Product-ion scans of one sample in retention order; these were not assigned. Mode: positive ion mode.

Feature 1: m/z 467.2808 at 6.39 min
strong (>30%): 98.9838 137.0015 139.1459 155.0108 156.0196 196.9882 222.2287 227.9494 239.2272 281.7079 292.9444 310.9178 313.2754 314.2770 331.0465 341.0719 344.1921 352.8774 362.0028 389.0291 391.0218 393.1735 398.0542 405.8747 406.8134 437.3261 443.1512 446.8625

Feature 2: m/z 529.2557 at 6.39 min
strong (>30%): 198.9762 437.2069 529.2546
medium (5-30%): 173.0443 194.9071 196.9865 199.9783 214.9884 216.9879 217.0231 234.9993 238.0128 291.0242 313.2741 329.0832 331.0610 347.0929 408.4568 438.2120 506.8542
weak (<5%): 222.9918 271.0173 314.2792 381.2608 408.0386 419.0140 422.0095 511.2682

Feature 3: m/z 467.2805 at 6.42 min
strong (>30%): 104.1069 109.1019 123.1184 144.0073 155.0170 157.0130 230.9217 239.2333 247.0471 270.9434 274.8953 295.9428 313.2772 325.8743 334.8669 348.8935 350.1362 370.8945 371.8763 380.0571 410.0351 417.1422 418.0002 419.1892 420.0453 420.1881 421.9482 446.8414

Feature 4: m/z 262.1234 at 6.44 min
strong (>30%): 95.0881 104.1069 112.9963 118.9248 134.0959 136.9369 139.0333 144.0001 154.9387 160.9476 164.9462 182.9786 198.9718 200.9266 202.9260 210.9697 211.9662 213.9410 218.0799 218.9354 221.9202 228.9850 229.0987 236.9513 246.9920 248.9463 254.9606 255.9514

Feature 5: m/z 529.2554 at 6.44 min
strong (>30%): 104.1069 198.9761 437.2047
medium (5-30%): 135.0911 136.9409 164.0605 184.0733 188.9820 199.9785 200.9830 212.9234 213.9585 214.9856 269.9125 276.8853 314.2709 324.8871 339.2921 341.3026 343.1185 368.8889 376.8552 395.4814 402.0547 429.9823 438.2100 450.4920 529.2517

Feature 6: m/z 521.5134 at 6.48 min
strong (>30%): 104.1067 184.0749 451.4873 480.4801 480.5108 498.4957 504.3496
medium (5-30%): 244.0719 258.1006 288.8982 336.9312 339.2871 424.4871 424.9501 427.3617 433.4848 442.4958 442.6737 443.8385 450.1964 451.9928 452.4965 453.4029 453.7208 460.2145 480.9966 497.1648 506.4421

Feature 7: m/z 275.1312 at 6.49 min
strong (>30%): 136.9340 152.9532 179.1146 194.0112 209.9284 221.9291 223.0394 223.1226 233.8981 234.9540 235.1826 239.9388 269.9387
medium (5-30%): 96.9269 131.0028 150.0447 158.9366 183.1160 184.0679 191.9538 194.9360 198.9326 198.9608 214.0895 221.1044 234.8883 254.0529 270.9336

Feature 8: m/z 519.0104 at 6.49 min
strong (>30%): 184.0760 332.2244 383.8805 395.4820 424.4784 439.9729 442.4881 445.8617 451.4852 457.1014 474.8076 504.3393 507.5026
medium (5-30%): 104.1093 269.1414 324.0984 358.8479 372.2602 384.8521 401.1573 414.2733 426.8394 438.8465 459.2740 460.2085 470.8445 498.4878 517.3904

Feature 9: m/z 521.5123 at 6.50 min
strong (>30%): 184.0747 395.4852
medium (5-30%): 104.1109 140.1421 185.0825 386.4701 387.1590 389.7242 409.3221 413.2613 424.4788 442.8203 442.9965 452.0013 452.4753 474.8215 479.0853 481.2352 486.4841 492.7858 496.9119 498.4944 498.9854 499.5150 505.3475 508.4999 509.9955 517.4744

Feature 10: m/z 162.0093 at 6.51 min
strong (>30%): 103.0496 104.0054 105.0084 106.0695 109.9913 117.0688 120.9572 121.0294 124.9736 131.0552 131.0848 133.9807 134.0908 134.1005 134.1034 134.9454 140.9571 144.0813 145.0840 146.0889 148.1153 155.0640 160.0928
medium (5-30%): 118.0615 135.1096

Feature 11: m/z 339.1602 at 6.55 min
strong (>30%): 142.9379 210.9648 215.9368 252.9172 269.9256 275.2518 291.9098 316.9263 330.3914
medium (5-30%): 118.9237 134.9431 136.9293 137.0597 169.9836 192.9571 204.9268 206.9345 226.1891 228.9769 234.9280 260.9136 264.0592 266.9291 277.1271 278.9124 289.1689 290.9144 314.9288

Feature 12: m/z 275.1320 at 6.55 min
strong (>30%): 104.1074 136.9319 154.9410 162.9443 180.9589 184.0788 192.9582 194.9377 198.9668 210.9683 212.9872 230.9338 246.9870
medium (5-30%): 99.9890 118.9202 131.0037 183.1537 187.0037 188.9738 209.0009 215.9075 222.0211 222.9264 225.9527 228.9789 234.9402 252.9217 260.0354

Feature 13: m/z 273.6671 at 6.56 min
strong (>30%): 104.1074 112.9929 136.9324 154.9417 180.9615 210.9683 214.9202 228.9839 234.9554
medium (5-30%): 99.9893 124.9959 125.1099 140.9197 146.0084 182.0752 184.0742 192.9592 204.1412 212.9118 213.9323 220.9341 227.9344 238.9256 240.0405 244.0283 249.0091 250.9482 256.9892

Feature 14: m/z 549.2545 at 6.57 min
strong (>30%): 475.2176
medium (5-30%): 104.1065 115.9593 184.0757 192.9572 228.9798 246.9954 321.2055 334.0824 339.2252 357.2340 419.1881 457.2058 458.2076 459.2182 475.2900 476.2195 477.2220 493.2272 547.4006 549.2547
weak (<5%): 150.9749 246.1501 285.0039 344.0850 378.8630 441.0714 507.5176

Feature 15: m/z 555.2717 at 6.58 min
strong (>30%): 198.9753 216.9870 463.2231 555.2724
medium (5-30%): 95.0861 173.0383 196.9830 197.9894 214.9909 233.0010 234.9097 234.9961 243.0035 251.0388 253.0127 269.1218 272.0288 273.0193 317.0928 348.8637 464.2344 478.2319 479.2134 480.2011 492.8167 508.8231 511.8308 553.3423

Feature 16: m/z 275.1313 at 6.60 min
strong (>30%): 136.9334 154.9438 172.9558 192.9603 194.0080 210.9676 228.9809 230.9296
medium (5-30%): 123.1206 133.0012 134.9460 156.9357 158.9323 174.9534 180.9512 211.9752 212.9155 213.0047 222.9353 223.1018 234.9524 237.9299 238.9410 240.0282 244.9027 254.1512 255.1198 264.0528

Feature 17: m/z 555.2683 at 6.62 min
strong (>30%): 198.9757 463.2209 555.2686
medium (5-30%): 95.0105 119.9568 141.1036 154.9574 158.9642 196.9871 214.9924 216.9865 232.9676 273.0177 280.8768 291.0179 292.2976 339.2859 340.3078 350.8962 392.2230 411.8667 424.8270 464.2298 480.4890 484.1604 487.8634 506.3660 531.1176

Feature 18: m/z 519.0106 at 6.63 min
strong (>30%): 194.9988 281.8984 358.7612 386.4740 403.0729 404.4936 404.9410 424.4784 427.8144 433.4807 442.4939 442.9830 448.9178 451.5082 452.8833 455.1080 458.8689 459.5299 479.2334 480.4846 480.9908 490.7425 495.0681 497.2047 498.4887 507.5041 508.0154 517.3521

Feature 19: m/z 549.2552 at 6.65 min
strong (>30%): 153.0680 171.0700 184.0706 197.0804 230.9308 264.2630 296.9124 375.8051 376.4651 383.1595 395.4808 398.8487 412.8649 441.7739 451.1766 456.8079 458.1998 463.1463 475.2144 477.0532 479.1550 493.2256
medium (5-30%): 115.9617 116.9569 186.9955 414.9644 457.2130 468.4896

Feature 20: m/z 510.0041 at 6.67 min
strong (>30%): 104.1090 339.2949 340.2811 508.3757
medium (5-30%): 184.0703 266.2499 287.2296 295.2037 301.1397 304.8973 316.8625 318.8637 352.9347 354.9191 360.1158 374.4367 377.8449 391.2462 406.9338 409.6765 427.8267 433.2528 448.1212 450.8004 451.4894 472.7466 479.7171 507.3293

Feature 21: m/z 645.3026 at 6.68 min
strong (>30%): 286.9950 465.2351 466.2445 645.3011
medium (5-30%): 90.9728 105.1104 181.0937 196.9826 208.9808 212.9699 214.9961 238.9841 256.9924 261.0055 306.9023 338.9031 341.3123 409.3664 456.8206 464.2005 476.2146 478.7717 479.2944 524.3057 532.7930 567.1108 591.8006 642.4226

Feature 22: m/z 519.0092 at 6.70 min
strong (>30%): 337.2016 368.2241 383.8571 386.4740 386.8184 389.1037 390.8605 395.4803 408.8913 424.0193 427.8555 442.4877 446.0551 447.2580 451.4880 452.8394 454.8109 454.8703 456.7398 459.8030 468.2786 472.9889 480.4951 480.5239 485.9005 498.4935 498.9992 507.5019

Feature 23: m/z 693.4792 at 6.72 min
strong (>30%): 693.4783
medium (5-30%): 184.0760 203.0593 220.9370 353.2975 413.2715 414.2733 463.1634 465.2473 558.6074 577.2315 578.7482 591.2294 595.7918 603.7362 611.3937 623.2460 632.4965 639.2211
weak (<5%): 331.8943 412.9539 432.1640 488.8001 534.7977 574.7955 580.7752 581.8884 647.7580

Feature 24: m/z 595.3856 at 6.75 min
strong (>30%): 595.3820
medium (5-30%): 96.9936 198.9848 199.0915 224.1077 276.0746 276.8886 295.9839 341.3035 347.8831 381.1092 383.9858 398.2726 415.2826 450.8173 459.7347 466.8369 468.8257 476.2146 477.7446 490.2664 514.7751 526.2907 534.2824 540.2840 555.2446 559.7933 579.1457

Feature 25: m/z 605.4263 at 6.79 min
strong (>30%): 605.4271
medium (5-30%): 104.1090 135.0009 293.2374 332.9720 342.3227 413.2694 416.2727 420.2411 439.2677 446.8120 453.9200 464.3548 468.8343 474.7825 475.8325 481.7898 492.8212 495.2263 512.4658 513.1960 514.8203 520.8072 531.1956 534.2548 537.3643 562.9904 587.3542

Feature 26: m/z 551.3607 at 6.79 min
strong (>30%): 551.3616
medium (5-30%): 104.1090 115.9582 133.9669 171.0231 207.9922 262.9350 302.9509 304.3034 341.2961 368.9806 386.9828 387.0924 403.3886 419.1770 441.4728 442.9962 443.2458 451.9928 456.3656 461.2783 462.2686 470.8316 476.2059 495.9541 508.8410 512.8398 548.3118

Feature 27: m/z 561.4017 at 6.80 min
strong (>30%): 561.4000
medium (5-30%): 264.2727 276.8952 370.7910 398.8726 426.8311 442.4876 451.4943 457.4461 498.5115
weak (<5%): 135.0818 233.0314 319.1336 341.2005 351.1704 367.2471 372.1719 386.8536 402.8492 408.8833 432.4909 435.8249 450.1541 470.8634 474.8692 486.8221 490.8527 558.4662

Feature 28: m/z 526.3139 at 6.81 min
strong (>30%): 184.0732 341.3066 364.8635 388.8564 422.8398
medium (5-30%): 104.1029 135.0009 140.9571 153.1271 155.0119 173.0173 251.0893 259.1408 292.8933 300.1930 325.0629 335.1910 338.2184 342.2969 345.1675 349.9872 361.2156 400.8544 413.2653 426.8188 433.8163 452.0520 485.7952

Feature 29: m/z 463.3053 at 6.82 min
strong (>30%): 463.3066
medium (5-30%): 127.0423 176.9927 290.9381 302.9301 306.8709 324.8333 325.7953 333.2299 337.2089 348.8488 352.8674 362.8211 363.2856 368.8920 370.8983 381.1947 381.2258 383.1517 384.0443 386.8536 407.8336 408.8350 412.8851 420.1881 425.2332 437.1888 439.8268

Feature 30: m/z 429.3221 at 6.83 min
strong (>30%): 429.3221
medium (5-30%): 174.1524 256.8743 276.8919 295.9017 322.3452 337.8890 353.8700 353.9374
weak (<5%): 125.0070 176.1597 212.9292 214.9261 217.0993 232.9372 285.1086 295.1251 313.2150 313.9078 317.8836 324.3313 335.2056 339.2879 341.3843 359.1307 363.8378 368.8430 387.8642

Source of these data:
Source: Homo sapiens
Instrument: maXis
Preparation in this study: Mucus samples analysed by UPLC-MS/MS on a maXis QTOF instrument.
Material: lung mucus (sputum)
Data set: CF sinusitis samples
